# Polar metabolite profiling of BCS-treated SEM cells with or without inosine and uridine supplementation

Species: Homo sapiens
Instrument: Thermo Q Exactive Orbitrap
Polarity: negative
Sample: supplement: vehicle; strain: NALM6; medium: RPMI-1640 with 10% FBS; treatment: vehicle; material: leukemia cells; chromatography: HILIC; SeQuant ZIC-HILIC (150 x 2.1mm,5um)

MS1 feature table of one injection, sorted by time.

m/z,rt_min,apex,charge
106.042,0.12,3.9e5,-
199.992,0.12,3.7e4,-
136.893,0.12,3.4e4,-
197.997,0.12,2.4e4,-
132.058,0.14,9.5e4,-
233.191,0.14,2.3e4,-
169.015,0.16,3.0e4,-
380.906,0.16,2.6e4,-
159.068,0.16,2.4e4,-
94.984,0.16,2.3e4,-
172.026,0.16,2.3e4,-
130.016,0.18,2.6e4,-
163.114,0.20,4.4e5,-
94.996,0.20,2.8e4,-
194.047,0.20,2.2e4,-
269.101,0.22,4.5e4,-
132.931,0.22,3.1e4,-
92.027,0.22,3.1e4,-
168.083,0.22,2.2e4,-
105.937,0.22,2.1e4,-
327.309,0.26,5.1e4,-
235.943,0.28,2.4e4,-
164.117,0.30,5.6e4,-
125.901,0.30,3.3e4,-
295.207,0.30,2.3e4,-
176.036,0.30,2.2e4,-
112.989,0.32,1.1e5,-
229.959,0.32,2.7e4,-
130.052,0.34,3.1e4,-
471.228,0.34,2.3e4,-
127.016,0.34,2.2e4,-
721.160,0.34,2.2e4,-
159.068,0.36,3.2e4,-
707.144,0.36,2.5e4,-
341.206,0.36,2.5e4,-
169.015,0.36,2.3e4,-
244.003,0.36,2.3e4,-
309.153,0.36,2.1e4,-
106.042,0.38,2.9e5,-
130.042,0.38,4.2e4,-
